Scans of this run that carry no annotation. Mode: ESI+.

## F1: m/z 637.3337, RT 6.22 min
582.2418	37
581.2458	100
526.1813	8
525.1745	38
394.0939	8
393.0890	53
338.0239	6
337.0263	48
239.0535	6
147.1165	13

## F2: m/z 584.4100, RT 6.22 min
565.3723	36
437.3224	100
421.2402	36
385.2328	52
383.2000	38
286.1838	49
270.1886	95
267.1974	49
211.9228	58
176.0739	36

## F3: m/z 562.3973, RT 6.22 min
455.3174	19
289.1724	18
263.1415	22
199.1728	20
181.1651	78
163.1506	100
146.0948	34
121.0999	19
112.0901	27
71.0854	23

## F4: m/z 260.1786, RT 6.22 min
214.1091	28
188.0712	39
187.0846	24
176.0654	26
175.0660	100
159.0701	30
147.0707	33
146.0606	22
120.0482	24
117.0639	24

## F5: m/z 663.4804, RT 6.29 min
608.3881	12
607.4012	29
552.3406	19
551.3297	100
496.2728	35
495.2664	80
440.2101	15
439.2090	66
383.1460	40
328.0816	11

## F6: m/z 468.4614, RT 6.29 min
465.3183	14
394.3789	9
369.3536	28
368.3521	100
329.3168	8
313.7158	10
312.3082	21
311.2996	41
259.1610	8
198.2053	9

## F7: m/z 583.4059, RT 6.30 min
581.4071	42
438.3324	44
437.3268	100
413.2377	36
385.2218	83
287.1927	33
286.1830	55
270.1917	42
239.1620	71
219.1685	45

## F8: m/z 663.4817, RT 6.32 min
608.3991	13
607.3916	47
552.3359	27
551.3282	74
496.2742	28
495.2695	100
440.2050	14
439.2031	39
383.1412	35
327.0778	10

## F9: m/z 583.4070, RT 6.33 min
438.3211	33
437.3239	100
386.2197	17
385.2216	59
327.2296	17
296.2032	31
288.1977	19
286.1790	42
267.1909	15
239.1645	42

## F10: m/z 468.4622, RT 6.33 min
412.4001	10
379.2962	11
370.3611	10
369.3622	23
368.3548	100
328.3198	27
311.2999	56
220.0542	11
211.1348	10
102.0928	13

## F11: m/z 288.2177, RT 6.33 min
288.2215	100
286.1847	55
273.2125	35
202.0953	20
188.0764	16
187.0582	18
186.0611	53
176.0709	19
175.0637	62
159.0726	17

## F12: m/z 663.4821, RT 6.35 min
608.3946	13
607.3947	20
552.3354	20
551.3326	61
496.2672	21
495.2680	100
440.2117	11
439.2051	62
383.1449	26
327.0826	9

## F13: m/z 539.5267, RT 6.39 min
537.3933	43
497.3029	21
496.2968	40
266.2588	24
265.2589	100
258.1511	19
257.2541	55
248.2516	24
247.2508	20
153.1279	30

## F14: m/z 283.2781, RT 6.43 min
226.0997	100
188.0803	19
186.0575	40
180.0807	11
159.0729	11
138.0464	10
135.1190	10
120.0576	14
106.0595	11
105.0444	11

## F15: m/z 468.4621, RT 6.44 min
424.2950	8
369.3654	16
368.3580	100
328.3158	26
317.1008	8
313.3321	8
312.3084	8
311.2964	63
183.1476	8
81.0707	8

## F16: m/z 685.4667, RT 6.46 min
682.4382	75
608.3902	71
607.3967	58
497.2800	58
496.2713	100
441.2012	46
328.2068	56
327.2144	48
183.2164	52
168.0045	63

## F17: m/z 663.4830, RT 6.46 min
661.4890	20
608.3988	14
607.3917	42
552.3293	22
551.3294	100
496.2705	18
495.2648	100
439.2041	55
383.1403	22
327.0811	15

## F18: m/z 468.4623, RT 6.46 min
394.3784	8
369.3571	42
368.3546	100
316.0828	8
312.2993	12
311.2976	59
287.7003	8
109.1072	7
86.0933	9
81.0706	7

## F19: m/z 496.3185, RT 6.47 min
493.3786	97
479.3489	67
361.3147	76
269.1212	100
258.1403	73

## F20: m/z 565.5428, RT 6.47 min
369.3561	21
368.3501	15
294.0688	34
285.2942	16
283.2555	23
266.2580	19
265.2546	100
247.2424	40
149.1351	15
95.0898	19

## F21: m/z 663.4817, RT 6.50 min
661.4836	13
607.3927	28
552.3352	22
551.3285	75
496.2733	25
495.2686	100
440.2097	9
439.2044	51
383.1418	28
327.0830	10

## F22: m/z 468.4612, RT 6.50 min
369.3619	21
368.3572	100
328.3305	29
312.2983	9
311.2931	66
172.1216	8
149.0266	12
123.1202	11
86.0640	8
84.0827	8

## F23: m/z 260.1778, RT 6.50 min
258.1857	14
218.1584	18
211.0986	14
188.0807	15
186.0609	17
175.0649	100
159.0732	35
158.0618	16
146.0639	32
118.0665	18

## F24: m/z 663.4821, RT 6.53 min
661.4933	34
608.4025	17
607.3940	39
552.3326	27
551.3306	60
496.2738	21
495.2663	100
440.2112	27
439.2059	69
383.1422	53

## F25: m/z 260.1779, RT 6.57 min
258.1514	98
244.1511	75
189.0786	56
188.0784	64
186.0543	49
185.0768	55
175.0672	100
172.0842	38
148.0788	44
147.0722	67

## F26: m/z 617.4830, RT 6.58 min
580.4559	53
578.3538	53
577.3424	61
491.8381	100
435.2644	63
335.1853	76
302.2060	63
286.1754	47
171.9711	55
171.1112	71

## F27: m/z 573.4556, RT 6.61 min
332.2276	77
313.1026	75
301.2206	75
297.7897	70
296.1968	62
283.2746	73
271.1967	100
230.1348	85
229.1398	67
188.0720	67

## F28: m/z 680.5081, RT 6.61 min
663.4640	34
608.4030	19
607.3975	59
552.3344	33
551.3353	45
496.2607	18
495.2702	100
440.2054	17
439.2064	62
383.1422	16

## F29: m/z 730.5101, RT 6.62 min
704.4566	4
688.4532	7
687.4395	36
686.4407	100
685.4397	33
633.4460	3
511.0076	3
509.6827	3

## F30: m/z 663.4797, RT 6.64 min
607.3965	25
553.3419	6
552.3339	24
551.3309	65
496.2731	30
495.2690	100
440.2110	9
439.2078	51
383.1425	26
327.0804	6

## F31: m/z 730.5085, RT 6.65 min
705.4465	4
688.4500	7
687.4474	42
686.4437	100
685.4437	39
309.2282	3

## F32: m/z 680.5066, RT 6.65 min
663.4686	24
608.3912	28
607.3953	91
553.3559	15
552.3353	38
551.3378	87
496.2772	71
495.2723	100
439.2026	57
166.0711	17

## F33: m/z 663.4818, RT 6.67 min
608.4014	11
607.3928	30
552.3326	23
551.3336	56
496.2756	18
495.2694	100
440.2091	13
439.2063	55
384.1507	10
383.1441	27

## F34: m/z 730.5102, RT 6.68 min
704.4434	5
688.4446	7
687.4487	35
686.4420	100
685.4408	40

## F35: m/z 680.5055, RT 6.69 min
663.4679	19
621.1830	19
608.3964	22
607.3942	55
552.3372	21
551.3309	47
496.2777	15
495.2650	100
440.2040	12
439.2068	52

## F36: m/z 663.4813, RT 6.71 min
608.3969	13
607.3965	25
552.3345	30
551.3317	58
496.2719	21
495.2683	100
440.2046	11
439.2054	63
383.1437	31
327.0809	9

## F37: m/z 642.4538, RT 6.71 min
592.1395	47
409.1493	56
371.2584	47
331.1939	46
311.2372	58
299.3204	47
286.1771	100
173.0762	75
133.0890	49
73.0280	61

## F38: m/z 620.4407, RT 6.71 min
580.3325	97
579.3468	81
551.2828	89
537.3922	94
421.2417	75
222.9580	94
219.1764	75
188.9470	86
177.0995	92
98.0632	100

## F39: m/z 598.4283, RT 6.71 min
596.2982	100
595.4575	30
547.3983	29
442.2339	43
380.2913	29
369.1488	30
288.2040	29
214.1192	35
133.1037	43
113.1322	33

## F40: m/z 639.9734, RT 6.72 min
551.3277	77
465.2614	86
419.9344	94
401.2451	80
289.1877	54
286.1839	74
261.2638	69
233.1129	100
166.0953	74

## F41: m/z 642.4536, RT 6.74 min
614.3407	50
544.3909	47
379.2238	44
311.7329	37
289.1957	53
289.1198	39
288.1884	100
286.1899	63
199.0954	53
177.1131	39

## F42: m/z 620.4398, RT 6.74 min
618.4555	93
577.3199	69
519.3275	64
333.2047	78
291.1938	100
288.2101	69
242.9634	64
240.9654	60
177.1762	64
177.1168	91

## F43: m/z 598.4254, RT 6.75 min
596.3040	100
421.2426	29
386.1446	24
377.2230	30
327.9313	29
221.1347	24
201.0791	31
133.0893	32
117.0921	29
89.0684	25

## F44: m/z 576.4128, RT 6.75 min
543.2822	66
481.2651	86
413.2478	61
404.2523	75
400.2761	66
362.1530	64
361.1347	66
347.1836	100
178.1193	77
116.0186	73

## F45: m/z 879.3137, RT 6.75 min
755.5400	7
532.6898	6
474.1119	11
473.1082	39
472.1055	22
471.1086	100
286.0412	9
217.1105	33
172.1172	20
116.0532	10

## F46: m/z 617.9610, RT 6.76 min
607.4084	38
577.3287	55
409.1361	100
377.2154	35
333.1814	34
242.9570	33
240.9714	47
177.1084	33
144.0806	40
89.0582	32

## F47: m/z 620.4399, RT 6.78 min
617.4407	38
580.3389	38
577.3363	100
520.2861	38
421.2422	64
291.1935	37
243.1281	43
188.1070	37
177.1082	35
133.0891	33

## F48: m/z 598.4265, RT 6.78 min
596.2904	100
543.3943	23
540.1153	42
443.2806	23
396.3953	24
254.3046	31
221.1345	25
177.1167	38
89.0641	30
85.1028	22

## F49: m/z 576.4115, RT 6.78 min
543.2847	55
534.2941	49
465.1657	51
409.1497	100
385.3805	46
299.0523	49
265.1630	56
142.9502	49
133.1038	46
116.0231	70

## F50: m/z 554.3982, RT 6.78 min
551.6339	43
551.3433	49
510.4169	65
437.2336	55
398.2632	100
340.2813	63
327.1580	57
160.1040	73
146.0998	82
85.1028	71

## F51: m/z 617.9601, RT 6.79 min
578.3454	63
577.3401	100
526.2939	36
437.2350	39
421.2470	51
240.9590	45
223.1487	47
221.1477	44
166.0955	35
89.0581	35

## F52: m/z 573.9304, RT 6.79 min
543.2548	100
541.4049	86
515.3831	75
418.1821	75
379.1985	86
361.1585	72
357.2321	81
254.1623	81
155.1503	89
89.0641	75

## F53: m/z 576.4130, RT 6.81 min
544.4351	53
543.2790	100
522.5570	60
445.1984	65
431.1384	61
404.2520	61
242.9897	95
203.1089	97
116.0226	81
100.0272	60

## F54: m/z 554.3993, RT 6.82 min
551.4141	44
492.9700	71
422.2504	50
385.2430	52
381.3118	46
377.2227	65
333.2161	52
169.1159	100
133.0892	73
89.0641	60

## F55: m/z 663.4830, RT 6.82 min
607.3958	24
553.3375	5
552.3356	21
551.3340	46
496.2671	15
495.2693	100
440.2110	9
439.2060	40
383.1424	22
327.0862	6

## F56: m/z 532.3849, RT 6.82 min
529.4557	56
464.2589	70
461.7077	44
459.2592	49
349.1935	44
169.0911	100
143.0189	44

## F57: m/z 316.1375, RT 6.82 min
300.1044	17
262.0608	39
261.0648	14
260.0611	100
196.0757	14
174.0590	14
163.1129	22
154.0091	17
140.0160	16
126.0087	14

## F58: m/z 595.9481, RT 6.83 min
593.2986	61
497.2578	75
482.2861	89
451.3565	56
377.2151	67
331.2989	64
282.1493	56
245.1682	81
199.0953	56
144.0805	100

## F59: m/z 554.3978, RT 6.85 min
510.0133	100
453.2674	78
419.2136	71
349.3241	63
327.2268	56
309.2051	76
270.1896	66
196.0844	63
175.1453	78
170.0953	59

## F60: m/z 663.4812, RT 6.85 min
608.3984	17
607.3958	33
552.3370	24
551.3328	84
496.2744	34
495.2687	100
440.2104	12
439.2072	57
384.1487	8
383.1447	29

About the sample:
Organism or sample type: Pseudomonas aeruginosa
Acquired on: microTOF LC
Genotype: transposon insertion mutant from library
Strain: PA14
Extract: ethyl acetate/methanol
Title: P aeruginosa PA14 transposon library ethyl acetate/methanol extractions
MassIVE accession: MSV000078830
